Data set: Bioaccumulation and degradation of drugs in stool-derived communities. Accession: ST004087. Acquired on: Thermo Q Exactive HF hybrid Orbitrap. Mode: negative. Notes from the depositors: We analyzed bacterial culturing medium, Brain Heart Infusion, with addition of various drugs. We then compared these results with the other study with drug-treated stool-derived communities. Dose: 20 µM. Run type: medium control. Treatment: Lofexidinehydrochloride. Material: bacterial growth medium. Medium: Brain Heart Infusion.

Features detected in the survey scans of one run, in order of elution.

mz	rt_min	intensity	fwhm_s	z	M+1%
421.068	1.68	2.0e5	4	-	-
468.075	1.68	2.0e5	3	-	-
89.264	1.68	1.4e5	4	-	-
495.118	1.69	9.7e5	3	1	24
60.765	1.69	6.0e5	4	-	-
339.065	1.69	5.7e5	4	-	-
244.059	1.69	5.3e5	4	-	-
72.268	1.69	5.2e5	4	-	-
405.115	1.69	3.3e5	5	-	-
391.136	1.69	2.1e5	3	-	-
181.036	1.69	1.8e5	4	-	-
496.158	1.69	1.8e5	3	-	-
400.136	1.69	1.5e5	2	-	-
66.143	1.69	1.5e5	2	-	-
308.063	1.69	1.4e5	2	-	-
89.265	1.69	1.3e5	3	-	-
136.028	1.70	5.8e5	4	-	-
385.089	1.70	4.1e5	4	-	-
152.035	1.70	3.9e5	4	-	-
341.039	1.70	2.5e5	4	-	-
487.132	1.70	2.0e5	3	-	-
467.089	1.70	2.0e5	5	-	-
153.030	1.70	1.9e5	4	-	-
347.073	1.70	1.3e6	3	1	15
448.158	1.70	1.0e6	4	1	16
329.020	1.70	4.4e5	5	-	-
572.258	1.70	2.4e5	3	-	-
234.956	1.70	2.1e5	4	-	-
517.215	1.70	1.9e5	3	-	-
472.103	1.70	1.7e5	5	-	-
267.010	1.70	1.5e5	11	-	-
379.101	1.71	1.5e6	2	-	-
451.067	1.71	5.5e5	3	-	-
262.039	1.71	5.4e5	5	-	-
307.061	1.71	5.3e5	5	-	-
103.003	1.71	3.8e5	9	-	-
141.018	1.71	3.2e5	3	-	-
349.127	1.71	3.0e5	3	-	-
504.184	1.71	2.3e5	4	-	-
349.013	1.71	1.7e5	17	-	-
333.018	1.71	1.6e5	4	-	-
245.077	1.71	1.6e5	4	-	-
291.083	1.71	1.6e5	3	-	-
182.045	1.71	1.4e5	5	-	-
228.051	1.71	1.4e5	4	-	-
184.958	1.71	1.3e5	4	-	-
138.055	1.71	1.3e5	5	-	-
322.105	1.72	7.6e5	4	-	-
435.119	1.72	7.4e5	3	-	-
518.145	1.72	7.1e5	3	-	-
260.114	1.72	6.5e5	4	-	-
136.991	1.72	4.8e5	6	-	-
147.065	1.72	4.3e5	4	-	-
503.200	1.72	4.0e5	4	-	-
245.114	1.72	3.6e5	6	-	-
92.024	1.72	3.5e5	6	-	-
490.195	1.72	3.0e5	4	-	-
389.062	1.72	2.7e5	3	-	-
577.206	1.72	2.3e5	2	-	-
493.125	1.72	2.1e5	3	-	-
299.125	1.72	2.1e5	5	-	-
363.029	1.72	2.0e5	5	-	-
165.019	1.72	1.9e5	6	-	-
296.125	1.72	1.7e5	4	-	-
437.241	1.72	1.5e5	15	-	-
262.093	1.72	1.5e5	3	-	-
190.017	1.72	1.4e5	8	-	-
72.992	1.72	1.4e5	11	-	-
263.071	1.73	8.7e5	4	-	-
61.987	1.73	8.2e5	29	-	-
169.098	1.73	6.2e5	5	-	-
386.132	1.73	3.9e5	3	-	-
488.179	1.73	3.8e5	2	-	-
471.185	1.73	3.6e5	3	-	-
358.198	1.73	3.3e5	3	-	-
305.042	1.73	3.3e5	3	-	-
370.100	1.73	3.2e5	3	-	-
335.111	1.73	3.0e5	3	-	-
402.128	1.73	2.4e5	2	-	-
507.141	1.73	2.0e5	3	-	-
313.013	1.73	1.8e5	6	-	-
305.024	1.73	1.6e5	4	-	-
249.019	1.73	1.6e5	8	-	-
381.019	1.73	1.4e5	5	-	-
201.088	1.73	6.6e5	5	-	-
167.082	1.73	5.3e5	3	-	-
317.978	1.73	3.7e5	3	-	-
540.176	1.73	2.9e5	3	-	-
347.111	1.73	2.7e5	3	-	-
214.085	1.73	1.6e5	5	-	-
198.088	1.74	1.5e6	4	1	14
281.088	1.74	1.3e6	6	1	15
148.043	1.74	9.5e5	5	-	-
476.179	1.74	7.1e5	3	-	-
366.014	1.74	6.5e5	5	1	25
567.196	1.74	6.0e5	3	1	40
383.132	1.74	5.4e5	5	-	-
298.997	1.74	5.2e5	4	-	-
408.116	1.74	4.3e5	4	-	-
413.168	1.74	3.3e5	3	-	-
411.152	1.74	3.2e5	3	-	-
453.071	1.74	2.9e5	2	-	-
273.146	1.74	2.8e5	11	-	-
292.083	1.74	2.6e5	6	-	-
313.650	1.74	2.6e5	3	-	-
310.552	1.74	2.5e5	3	-	-
433.134	1.74	2.3e5	3	-	-
128.959	1.74	2.1e5	5	-	-
181.061	1.74	2.1e5	3	-	-
244.130	1.74	2.0e5	5	-	-
116.542	1.74	1.8e5	3	-	-
244.094	1.74	1.3e5	3	-	-
188.002	1.75	1.1e6	5	-	-
191.049	1.75	1.1e6	4	-	-
78.025	1.75	9.8e5	5	-	-
458.146	1.75	8.3e5	3	-	-
329.135	1.75	8.2e5	5	1	18
155.082	1.75	7.8e5	3	-	-
399.152	1.75	5.4e5	3	-	-
139.050	1.75	4.2e5	3	-	-
358.145	1.75	4.0e5	6	-	-
354.105	1.75	3.8e5	6	-	-
115.920	1.75	3.4e5	4	-	-
204.981	1.75	3.1e5	4	-	-
421.134	1.75	2.9e5	3	-	-
200.069	1.75	2.8e5	4	-	-
132.029	1.75	2.3e5	7	-	-
201.034	1.75	2.3e5	3	-	-
475.159	1.75	2.2e5	3	-	-
263.104	1.75	2.2e5	4	-	-
247.039	1.75	2.2e5	3	-	-
146.045	1.75	2.0e5	29	-	-
100.003	1.75	2.0e5	11	-	-
617.229	1.75	2.0e5	5	-	-
595.285	1.75	1.9e5	3	-	-
313.198	1.75	1.8e5	2	-	-
373.123	1.75	1.7e5	3	-	-
281.026	1.75	1.6e5	7	-	-
187.018	1.75	1.5e5	6	-	-
328.151	1.75	1.4e5	7	-	-
341.085	1.75	1.3e5	4	-	-
317.007	1.75	1.3e5	6	-	-
249.055	1.75	1.5e6	5	-	-
541.172	1.75	1.1e6	4	1	30
78.023	1.75	9.7e5	5	-	-
512.157	1.75	7.2e5	3	1	34
411.225	1.75	5.4e5	5	-	-
474.094	1.75	5.2e5	2	-	-
526.227	1.75	4.7e5	3	1	21
350.051	1.75	4.5e5	4	-	-
412.020	1.75	3.9e5	5	1	28
349.075	1.75	2.7e5	5	-	-
314.136	1.75	2.2e5	20	-	-
127.050	1.75	2.2e5	4	-	-
310.998	1.75	2.0e5	5	-	-
78.274	1.75	1.9e5	4	-	-
313.203	1.75	1.8e5	3	-	-
352.048	1.75	1.7e5	4	-	-
279.060	1.75	1.6e5	5	-	-
217.012	1.75	1.6e5	4	-	-
78.275	1.75	1.6e5	4	-	-
220.065	1.75	1.6e5	7	-	-
321.109	1.76	7.9e5	3	1	18
267.060	1.76	3.7e5	4	-	-
364.067	1.76	2.6e5	4	-	-
192.033	1.76	1.9e5	7	-	-
235.082	1.76	1.6e5	7	-	-
356.183	1.76	1.6e5	3	-	-
295.042	1.76	1.3e5	4	-	-
328.188	1.77	8.3e5	7	-	-
291.099	1.77	8.0e5	3	-	-
362.092	1.77	4.1e5	5	-	-
252.088	1.77	2.2e5	12	-	-
202.018	1.77	2.1e5	3	-	-
190.072	1.77	1.9e5	3	-	-
167.001	1.77	1.5e5	3	-	-
368.183	1.77	1.4e5	6	-	-
218.103	1.77	1.3e5	2	-	-
94.994	1.77	6.2e5	21	-	-
297.055	1.77	1.3e5	3	-	-
75.008	1.78	1.2e6	2	-	-
428.143	1.78	3.0e5	3	-	-
425.143	1.78	2.3e5	4	-	-
174.023	1.78	1.7e5	6	-	-
290.115	1.79	7.4e5	3	-	-
356.121	1.79	6.0e5	6	1	15
348.178	1.79	3.9e5	3	-	-
336.120	1.79	2.9e5	3	-	-
102.948	1.79	2.4e5	9	-	-
360.178	1.79	1.7e5	3	-	-
369.141	1.79	1.4e5	3	-	-
333.094	1.79	1.3e5	3	-	-
319.078	1.80	6.8e5	4	1	12
338.110	1.80	1.5e5	3	-	-
378.124	1.80	1.4e5	3	-	-
362.193	1.80	1.4e5	3	-	-
318.044	1.80	1.3e5	4	-	-
113.035	1.80	1.1e6	2	-	-
162.042	1.80	4.3e5	3	-	-
146.938	1.81	1.3e6	16	-	-
250.057	1.81	2.8e5	4	-	-
204.051	1.81	2.3e5	4	-	-
404.183	1.81	1.7e5	3	-	-
211.083	1.81	1.6e5	3	-	-
186.113	1.82	1.0e6	5	1	10
165.078	1.82	6.4e5	3	-	-
294.028	1.82	2.6e5	3	-	-
280.068	1.82	2.5e5	3	-	-
309.101	1.82	2.2e5	3	-	-
350.143	1.82	1.8e5	3	-	-
282.156	1.82	1.7e5	3	-	-
312.166	1.82	1.7e5	3	-	-
311.098	1.82	1.5e5	4	-	-
262.091	1.82	1.4e5	3	-	-
224.114	1.82	6.5e5	3	1	9
241.083	1.82	5.4e5	8	1	12
254.125	1.82	1.9e5	3	-	-
143.045	1.83	1.0e6	4	1	8
245.078	1.83	5.3e5	3	1	11
174.933	1.83	2.1e5	6	-	-
169.061	1.83	2.1e5	3	-	-
424.209	1.83	1.3e5	3	-	-
425.241	1.85	1.2e6	9	1	23
184.061	1.85	7.0e5	4	-	-
313.114	1.85	4.5e5	3	-	-
197.056	1.85	1.6e5	6	-	-
298.055	1.85	1.5e5	2	-	-
745.358	1.85	6.9e5	5	1	54
255.072	1.85	5.7e5	4	1	10
99.044	1.85	4.4e5	4	-	-
261.088	1.85	2.3e5	3	-	-
270.146	1.85	1.3e5	8	-	-
119.034	1.86	7.8e5	12	-	-
94.994	1.86	3.9e5	13	-	-
275.039	1.86	3.8e5	3	-	-
200.056	1.87	3.5e5	3	-	-
215.049	1.87	3.2e5	3	-	-
101.004	1.87	1.8e5	6	-	-
485.262	1.87	1.8e5	5	-	-
154.062	1.87	1.7e5	3	-	-
508.278	1.87	1.3e5	5	-	-
101.024	1.87	7.3e5	12	-	-
61.987	1.87	4.3e5	3	-	-
467.252	1.87	1.4e5	3	-	-
263.058	1.87	1.3e5	3	-	-
159.040	1.87	1.3e5	4	-	-
601.254	1.88	4.8e5	8	1	26
229.119	1.88	4.8e5	9	-	-
209.104	1.88	2.2e5	3	-	-
135.970	1.88	1.5e5	16	-	-
191.001	1.89	1.1e6	3	-	-
389.157	1.89	6.2e5	5	1	19
338.100	1.89	2.0e5	3	-	-
455.167	1.89	1.7e5	5	-	-
376.224	1.89	1.4e5	5	-	-
338.172	1.90	1.5e6	7	1	18
164.057	1.90	6.8e5	3	-	-
551.215	1.90	4.5e5	3	1	31
209.049	1.90	4.5e5	3	-	-
389.097	1.90	4.4e5	3	-	-
519.210	1.90	4.4e5	3	1	37
348.133	1.90	3.6e5	4	1	26
375.152	1.90	3.0e5	4	-	-
356.256	1.90	1.3e6	3	1	21
124.062	1.90	7.6e5	3	-	-
588.269	1.90	5.7e5	3	1	33
426.150	1.90	5.2e5	4	-	-
373.034	1.90	4.0e5	6	-	-
566.284	1.90	2.6e5	4	1	29
303.120	1.90	1.7e5	6	-	-
419.113	1.90	1.5e5	3	-	-
600.250	1.91	1.5e6	8	-	-
336.120	1.91	1.1e6	3	1	15
231.044	1.91	1.1e6	9	-	-
361.162	1.91	9.7e5	5	-	-
518.226	1.91	5.4e5	3	1	33
124.040	1.91	2.5e5	31	-	-
295.091	1.91	2.2e5	7	-	-
584.367	1.91	2.2e5	3	1	44
514.198	1.91	2.1e5	3	-	-
370.198	1.91	1.7e5	5	-	-
267.010	1.91	1.6e5	6	-	-
271.111	1.91	1.4e5	4	-	-
228.101	1.92	7.8e5	4	-	-
427.137	1.92	6.2e5	3	1	28
271.145	1.92	5.5e5	3	-	-
441.199	1.92	4.4e5	3	1	22
311.065	1.92	4.1e5	5	-	-
505.267	1.92	2.7e5	3	1	28
228.068	1.92	2.6e5	3	-	-
477.197	1.92	2.2e5	4	-	-
226.145	1.92	2.1e5	3	-	-
590.226	1.92	1.8e5	2	-	-
328.115	1.92	1.6e5	3	-	-
402.152	1.92	1.4e5	6	-	-
263.081	1.92	1.1e6	6	-	-
152.023	1.92	7.5e5	3	-	-
108.019	1.92	3.3e5	3	-	-
82.953	1.92	2.9e5	11	-	-
296.957	1.92	2.8e5	3	-	-
113.803	1.92	2.7e5	3	-	-
113.806	1.92	2.4e5	3	-	-
325.081	1.92	2.1e5	4	-	-
416.204	1.92	2.1e5	4	-	-
459.156	1.92	1.5e5	4	-	-
430.183	1.92	1.4e5	6	-	-
396.117	1.92	1.4e5	5	-	-
232.119	1.92	1.4e5	6	-	-
273.109	1.92	1.3e5	4	-	-
201.034	1.93	1.5e6	4	1	8
152.986	1.93	1.1e6	4	-	-
265.019	1.93	1.0e6	3	1	10
429.145	1.93	6.6e5	4	1	17
157.036	1.93	6.1e5	3	-	-
172.097	1.93	5.0e5	4	-	-
353.068	1.93	4.7e5	2	-	-
132.056	1.93	4.6e5	3	-	-
303.060	1.93	4.4e5	2	-	-
327.029	1.93	3.6e5	5	-	-
175.024	1.93	3.4e5	11	-	-
425.205	1.93	3.3e5	4	-	-
363.168	1.93	2.4e5	3	-	-
100.003	1.93	2.3e5	5	-	-
552.200	1.93	2.3e5	3	-	-
385.148	1.93	1.9e5	3	-	-
265.065	1.93	1.8e5	7	-	-
385.125	1.93	1.7e5	3	-	-
352.151	1.93	1.4e5	5	-	-
281.025	1.93	1.3e5	11	-	-
89.024	1.94	1.3e6	5	-	-
116.071	1.94	9.5e5	16	-	-
188.092	1.94	6.8e5	9	-	-
200.092	1.94	6.4e5	8	-	-
466.148	1.94	6.0e5	3	-	-
472.194	1.94	5.9e5	5	1	27
265.077	1.94	3.9e5	5	-	-
285.084	1.94	2.4e5	3	-	-
131.034	1.94	2.3e5	8	-	-
214.022	1.94	2.3e5	3	-	-
404.183	1.94	2.2e5	3	-	-
351.093	1.94	2.1e5	4	-	-
521.226	1.94	1.9e5	3	-	-
194.012	1.94	1.8e5	6	-	-
313.062	1.94	1.7e5	3	-	-
180.033	1.94	1.7e5	3	-	-
305.021	1.94	1.6e5	3	-	-
362.165	1.94	1.5e5	5	-	-
204.070	1.94	1.4e5	3	-	-
317.007	1.94	1.4e5	8	-	-
61.987	1.94	5.3e5	5	-	-
429.200	1.94	4.4e5	3	1	25
315.081	1.94	2.3e5	4	-	-
310.079	1.94	1.5e5	3	-	-
232.083	1.94	1.5e5	8	-	-
629.237	1.95	5.8e5	2	1	38
293.115	1.95	5.6e5	3	-	-
386.157	1.95	5.0e5	4	-	-
211.028	1.95	3.2e5	19	-	-
390.240	1.95	2.8e5	2	-	-
572.273	1.95	2.0e5	3	-	-
264.084	1.95	1.8e5	5	-	-
377.110	1.95	1.4e5	2	-	-
460.045	1.95	1.3e5	2	-	-
209.012	1.95	1.3e5	8	-	-
201.088	1.96	1.3e6	5	1	10
494.179	1.96	2.2e5	3	1	27
602.321	1.96	1.8e5	5	-	-
112.981	1.96	1.3e5	13	-	-
154.980	1.97	4.8e5	4	-	-
570.351	1.97	3.0e5	3	1	29
173.071	1.97	2.5e5	2	-	-
323.092	1.97	2.4e5	3	-	-
473.278	1.97	1.6e5	4	-	-
290.071	1.97	4.1e5	3	-	-
311.140	1.97	3.6e5	3	-	-
252.948	1.97	2.6e5	3	-	-
167.001	1.97	2.2e5	14	-	-
181.098	1.97	1.7e5	3	-	-
381.152	1.97	1.5e5	4	-	-
257.089	1.97	1.3e5	3	-	-
94.980	1.98	1.2e6	2	-	-
255.072	1.98	1.2e6	3	1	9
225.061	1.98	1.1e6	6	1	8
61.987	1.98	5.6e5	3	-	-
174.040	1.98	3.8e5	14	-	-
71.013	1.98	3.4e5	6	-	-
219.077	1.98	2.9e5	5	-	-
185.056	1.98	2.9e5	4	-	-
163.061	1.98	1.7e5	4	-	-
149.045	1.98	1.6e5	7	-	-
182.068	1.98	1.5e5	3	-	-
158.045	1.99	1.5e6	4	1	5
338.110	1.99	1.1e6	3	1	16
313.114	1.99	9.9e5	4	-	-
68.995	1.99	9.3e5	15	-	-
202.072	1.99	6.1e5	9	-	-
456.233	1.99	5.2e5	3	1	20
213.034	1.99	4.0e5	5	-	-
283.120	1.99	3.6e5	2	-	-
439.293	1.99	3.3e5	4	1	26
